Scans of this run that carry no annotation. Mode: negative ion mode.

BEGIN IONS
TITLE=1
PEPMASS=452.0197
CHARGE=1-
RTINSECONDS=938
59.0133 3
124.0075 100
141.0171 5
206.0106 10
END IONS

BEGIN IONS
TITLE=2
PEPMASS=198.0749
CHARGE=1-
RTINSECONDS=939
116.0718 100
END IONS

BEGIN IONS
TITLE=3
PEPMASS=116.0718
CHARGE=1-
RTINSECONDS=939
86.9795 1
116.0718 100
END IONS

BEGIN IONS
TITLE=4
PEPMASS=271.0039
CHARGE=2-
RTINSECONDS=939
79.9571 3
124.0075 100
END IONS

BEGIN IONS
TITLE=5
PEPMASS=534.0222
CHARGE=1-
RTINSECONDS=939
59.0133 5
124.0075 100
141.0171 10
206.0106 20
END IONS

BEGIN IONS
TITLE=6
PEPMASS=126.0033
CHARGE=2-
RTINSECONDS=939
81.9529 35
108.9768 1
126.0033 100
END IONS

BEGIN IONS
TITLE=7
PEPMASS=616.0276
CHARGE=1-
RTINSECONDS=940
59.0133 6
124.0075 100
141.0171 22
206.0106 41
END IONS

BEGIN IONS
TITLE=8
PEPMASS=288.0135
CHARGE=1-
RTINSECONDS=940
124.0075 100
END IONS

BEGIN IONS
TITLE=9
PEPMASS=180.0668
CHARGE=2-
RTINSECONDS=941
72.0087 28
74.0244 7
93.0345 23
106.0424 5
119.0503 50
136.0769 4
163.0403 86
180.0669 100
END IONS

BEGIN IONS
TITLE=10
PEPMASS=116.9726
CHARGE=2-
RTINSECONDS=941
59.0133 100
73.0291 17
91.6309 4
91.6340 12
116.9726 10
END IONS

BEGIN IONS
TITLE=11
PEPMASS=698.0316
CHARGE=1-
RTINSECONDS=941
59.0133 8
124.0075 100
141.0171 31
206.0106 53
END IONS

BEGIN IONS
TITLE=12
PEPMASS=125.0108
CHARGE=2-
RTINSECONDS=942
79.9571 43
80.9565 13
80.9614 2
91.6327 2
125.0108 100
END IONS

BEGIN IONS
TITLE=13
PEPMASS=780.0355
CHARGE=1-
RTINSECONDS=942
59.0133 8
124.0074 100
141.0171 47
206.0106 77
END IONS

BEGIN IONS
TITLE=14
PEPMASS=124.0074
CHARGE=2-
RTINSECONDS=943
79.9571 40
106.9810 1
124.0075 100
END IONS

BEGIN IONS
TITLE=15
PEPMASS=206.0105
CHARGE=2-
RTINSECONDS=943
79.9571 4
124.0075 100
END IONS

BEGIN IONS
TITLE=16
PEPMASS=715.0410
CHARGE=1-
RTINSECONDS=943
59.0133 14
141.0171 100
223.0202 6
END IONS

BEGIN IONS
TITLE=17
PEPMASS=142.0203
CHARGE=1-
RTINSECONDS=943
59.0133 100
60.0167 99
END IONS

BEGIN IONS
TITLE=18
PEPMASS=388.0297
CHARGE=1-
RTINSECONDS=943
59.0133 78
60.0166 20
141.0170 100
142.0203 68
END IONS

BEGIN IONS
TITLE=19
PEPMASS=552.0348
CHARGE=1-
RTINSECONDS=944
59.0133 28
60.0166 4
141.0171 100
142.0204 39
END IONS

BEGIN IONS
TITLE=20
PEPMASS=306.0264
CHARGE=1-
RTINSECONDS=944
59.0133 100
60.0167 33
141.0171 39
142.0204 37
END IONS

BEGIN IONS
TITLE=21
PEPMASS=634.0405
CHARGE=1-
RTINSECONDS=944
59.0133 23
141.0171 100
142.0204 32
223.0202 3
END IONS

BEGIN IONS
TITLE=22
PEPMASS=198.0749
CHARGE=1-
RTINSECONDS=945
116.0718 100
END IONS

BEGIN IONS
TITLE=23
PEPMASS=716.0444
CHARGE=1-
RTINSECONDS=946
59.0133 16
141.0171 100
142.0204 28
223.0201 5
END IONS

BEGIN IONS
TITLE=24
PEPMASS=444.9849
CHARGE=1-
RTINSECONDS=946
59.0133 8
116.9726 100
141.0171 14
END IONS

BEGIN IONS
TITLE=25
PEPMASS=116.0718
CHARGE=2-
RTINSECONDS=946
59.0133 1
86.9767 1
116.0718 100
END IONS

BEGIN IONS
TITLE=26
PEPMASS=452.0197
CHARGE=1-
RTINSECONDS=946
124.0075 100
141.0171 5
206.0107 10
END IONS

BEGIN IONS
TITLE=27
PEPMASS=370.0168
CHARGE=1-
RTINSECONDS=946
124.0075 100
END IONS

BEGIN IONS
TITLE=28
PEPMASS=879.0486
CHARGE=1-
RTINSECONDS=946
141.0170 100
223.0201 12
305.0232 4
END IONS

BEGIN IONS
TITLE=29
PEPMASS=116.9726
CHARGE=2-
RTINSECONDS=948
59.0133 100
73.0291 14
116.9726 9
END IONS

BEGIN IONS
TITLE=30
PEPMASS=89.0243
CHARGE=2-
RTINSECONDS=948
59.0133 100
71.0135 22
89.0243 15
END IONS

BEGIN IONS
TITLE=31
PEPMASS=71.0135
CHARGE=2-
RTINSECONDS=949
51.1281 1
71.0135 100
74.9765 1
80.4125 1
END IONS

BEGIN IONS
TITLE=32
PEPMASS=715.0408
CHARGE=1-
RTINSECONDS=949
59.0132 14
141.0170 100
223.0200 6
END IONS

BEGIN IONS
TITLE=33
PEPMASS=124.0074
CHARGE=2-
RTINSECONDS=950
79.9571 36
124.0074 100
END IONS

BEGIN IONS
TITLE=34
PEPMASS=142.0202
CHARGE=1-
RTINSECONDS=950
59.0133 100
60.0167 99
END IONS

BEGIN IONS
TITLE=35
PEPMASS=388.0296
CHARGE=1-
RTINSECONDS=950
59.0133 86
60.0166 21
141.0171 100
142.0204 66
END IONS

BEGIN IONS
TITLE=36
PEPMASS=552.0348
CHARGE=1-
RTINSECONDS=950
59.0133 28
60.0166 5
141.0171 100
142.0204 39
END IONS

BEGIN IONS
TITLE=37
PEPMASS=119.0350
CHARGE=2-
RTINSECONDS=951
59.0133 100
71.0135 18
END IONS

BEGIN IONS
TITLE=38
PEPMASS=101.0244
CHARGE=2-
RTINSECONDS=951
55.0183 100
59.0133 31
73.0291 53
83.0136 25
101.0245 25
END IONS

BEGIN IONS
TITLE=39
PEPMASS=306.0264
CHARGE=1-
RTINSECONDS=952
59.0133 100
60.0167 35
141.0171 38
142.0204 40
END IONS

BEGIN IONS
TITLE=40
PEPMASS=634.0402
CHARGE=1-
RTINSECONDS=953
59.0133 23
60.0166 3
141.0171 100
142.0204 32
223.0202 3
END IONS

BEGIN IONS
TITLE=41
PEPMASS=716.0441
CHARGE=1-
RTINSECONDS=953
59.0133 16
141.0171 100
142.0204 28
223.0202 5
END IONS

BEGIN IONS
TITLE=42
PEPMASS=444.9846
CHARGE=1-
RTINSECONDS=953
59.0133 7
116.9726 100
141.0171 14
END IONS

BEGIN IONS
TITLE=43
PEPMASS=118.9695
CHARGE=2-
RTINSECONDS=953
59.0133 100
71.0135 16
END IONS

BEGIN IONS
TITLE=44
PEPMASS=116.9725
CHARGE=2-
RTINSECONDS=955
59.0133 100
73.0291 13
116.9726 15
END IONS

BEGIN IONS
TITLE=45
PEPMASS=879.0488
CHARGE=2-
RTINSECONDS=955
141.0170 100
223.0201 12
305.0232 3
END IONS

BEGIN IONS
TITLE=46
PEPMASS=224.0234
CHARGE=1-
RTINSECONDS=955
59.0133 100
60.0167 47
141.0171 12
142.0204 23
END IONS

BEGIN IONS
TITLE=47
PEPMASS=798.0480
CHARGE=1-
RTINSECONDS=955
59.0133 14
141.0171 100
142.0204 23
223.0201 7
END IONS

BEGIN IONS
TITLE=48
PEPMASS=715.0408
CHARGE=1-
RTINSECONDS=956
59.0133 15
141.0171 100
223.0201 6
END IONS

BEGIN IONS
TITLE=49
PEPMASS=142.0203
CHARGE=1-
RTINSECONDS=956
59.0133 97
60.0167 100
END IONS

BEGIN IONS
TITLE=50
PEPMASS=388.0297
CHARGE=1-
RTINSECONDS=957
59.0133 82
60.0166 19
141.0171 100
142.0204 63
END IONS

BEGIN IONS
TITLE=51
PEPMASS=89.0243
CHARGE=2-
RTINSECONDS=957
59.0133 100
71.0135 21
89.0243 13
END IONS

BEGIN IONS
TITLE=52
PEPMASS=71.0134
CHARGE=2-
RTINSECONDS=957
55.0869 1
57.4447 1
60.0876 1
62.8882 1
63.1263 1
71.0135 100
78.0844 1
83.7902 1
END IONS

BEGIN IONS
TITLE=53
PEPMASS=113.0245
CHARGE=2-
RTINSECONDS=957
55.0183 8
57.0340 28
83.0137 4
84.0215 12
85.0293 100
95.0138 4
113.0245 18
END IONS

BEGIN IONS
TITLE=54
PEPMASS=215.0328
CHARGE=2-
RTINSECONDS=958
53.3652 13
59.0133 100
63.2379 14
71.0134 27
77.1737 14
83.2508 16
89.0243 28
90.4619 13
101.9992 14
103.0166 14
108.1244 13
112.7654 14
113.0245 25
130.4723 14
147.4636 19
148.1470 14
166.2189 13
190.4898 15
201.1558 14
211.6880 17
215.0330 23
225.3834 15
END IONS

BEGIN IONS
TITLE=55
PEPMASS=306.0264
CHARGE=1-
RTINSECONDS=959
59.0133 100
60.0167 35
141.0171 39
142.0204 38
END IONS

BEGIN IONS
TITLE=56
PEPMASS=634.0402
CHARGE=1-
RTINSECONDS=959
59.0133 23
60.0167 3
141.0171 100
142.0204 33
END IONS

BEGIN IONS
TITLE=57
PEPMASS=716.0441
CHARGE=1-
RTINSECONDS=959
59.0133 17
141.0171 100
142.0204 28
223.0202 5
END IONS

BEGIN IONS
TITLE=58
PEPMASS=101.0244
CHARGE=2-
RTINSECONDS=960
55.0183 100
59.0133 32
71.0134 3
73.0292 65
83.0137 26
101.0245 32
END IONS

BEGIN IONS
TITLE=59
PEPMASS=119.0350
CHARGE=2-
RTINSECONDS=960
59.0133 100
71.0135 15
END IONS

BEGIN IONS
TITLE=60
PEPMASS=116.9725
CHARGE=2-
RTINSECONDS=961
59.0133 100
73.0292 18
74.9615 4
116.9726 10
END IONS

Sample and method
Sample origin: Mus musculus
MS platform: Thermo Exactive Plus Orbitrap
Time: 9 h
Material: bone marrow-derived macrophages
Method: HILIC, negative mode
Treatment: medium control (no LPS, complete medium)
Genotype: wild type
Run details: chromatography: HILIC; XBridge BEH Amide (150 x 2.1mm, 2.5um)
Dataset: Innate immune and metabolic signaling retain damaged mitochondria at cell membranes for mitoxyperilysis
